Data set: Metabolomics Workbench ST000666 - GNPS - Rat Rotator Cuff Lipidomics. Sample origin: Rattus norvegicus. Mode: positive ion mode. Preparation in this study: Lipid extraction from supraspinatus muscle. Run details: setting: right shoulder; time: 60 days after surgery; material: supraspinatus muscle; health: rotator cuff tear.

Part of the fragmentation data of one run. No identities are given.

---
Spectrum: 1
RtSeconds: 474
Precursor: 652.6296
moz: [652.6287,634.6138,631.4887,630.6180,616.5996,577.5173,575.5010,547.4698,519.4388,409.3316,381.2994,353.2679,264.2666,59.0634]
intensity: [40.6,15.5,100.0,6.5,4.3,12.2,17.3,21.0,6.1,4.7,72.5,26.2,7.7,6.5]

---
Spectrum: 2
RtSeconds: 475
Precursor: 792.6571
moz: [792.6503,766.6487,766.5701,734.5717,667.5232,664.5498,652.5474,651.5344,630.6274,625.5172,612.6097,264.2679,185.0765,184.0723]
intensity: [100.0,14.5,31.9,2.8,24.9,2.3,2.8,23.8,1.5,3.7,2.6,7.2,2.5,15.9]

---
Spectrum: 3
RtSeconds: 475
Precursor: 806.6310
moz: [792.6524,792.5421,766.6466,766.5679,747.4872,667.5237,651.5325,623.5026,387.2876,264.2680,184.0722]
intensity: [100.0,11.9,6.2,12.4,5.6,9.2,30.9,5.2,6.2,6.0,36.1]

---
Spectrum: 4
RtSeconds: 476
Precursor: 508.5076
moz: [508.5063,237.0817,195.0351]
intensity: [31.2,41.7,100.0]

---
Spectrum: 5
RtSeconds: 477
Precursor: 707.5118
moz: [707.5197,702.5636,685.5412,650.5214,644.5339,615.5339,597.4852,577.5172,429.2966,409.3272,407.3147,405.2997,355.2836,313.2706]
intensity: [56.4,100.0,10.1,6.8,14.4,4.5,14.7,9.6,7.2,5.5,13.8,8.4,8.5,6.0]

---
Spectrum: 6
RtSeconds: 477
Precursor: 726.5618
moz: [726.5651,707.5190,702.5645,685.5407,644.5325,621.4866,597.4860,577.5148,551.5029,455.3137,409.3301,407.3153,381.2997,311.2370]
intensity: [100.0,42.5,30.9,3.9,5.3,7.9,5.6,4.8,2.5,9.3,2.2,4.5,30.3,4.1]

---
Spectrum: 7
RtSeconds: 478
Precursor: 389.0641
moz: [389.0634,371.0532,339.2891,195.0358,116.9687]
intensity: [5.3,20.5,32.0,100.0,12.6]

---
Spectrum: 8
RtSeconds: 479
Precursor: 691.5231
moz: [691.5322,688.5801,688.1982,686.5664,686.1953,676.5452,671.5540,653.5515,617.5047,431.0840,389.3036,341.3046,339.2883,315.2665]
intensity: [100.0,99.1,37.2,39.1,49.6,26.7,62.9,39.2,11.9,13.7,24.9,22.9,36.2,9.2]

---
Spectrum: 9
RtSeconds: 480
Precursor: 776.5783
moz: [776.5747,693.5658,693.5000,691.5302,688.5834,686.2029,671.5609,633.4765,503.3670,392.2907,385.2738,339.2180,321.2073,184.0734]
intensity: [99.4,100.0,25.4,17.2,6.9,5.7,7.7,18.3,5.7,4.8,11.8,7.9,7.7,5.9]

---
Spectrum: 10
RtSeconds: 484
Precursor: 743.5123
moz: [743.5152,683.4913,678.5649,661.5266,602.5220,601.5172,573.4855,551.5016,407.3152,399.2181,381.2989,379.2834,343.1944,59.0631]
intensity: [100.0,45.5,62.6,10.5,12.9,32.1,82.0,13.2,61.6,16.4,54.6,26.7,50.4,7.6]

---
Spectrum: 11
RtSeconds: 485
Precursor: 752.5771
moz: [752.5750,743.5791,743.5198,683.4924,678.5618,611.5377,577.5156,573.4822,479.3384,431.3145,407.3148,392.2889,361.2728,343.1933]
intensity: [100.0,15.8,13.1,7.5,3.4,3.4,4.0,3.9,3.4,9.1,9.8,4.3,8.2,6.1]

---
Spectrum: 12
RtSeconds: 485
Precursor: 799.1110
moz: [780.6689,752.5729,636.6279,618.6163,600.6058,411.0452,264.2688,217.0175]
intensity: [100.0,39.5,6.3,42.9,11.2,14.2,28.0,6.4]
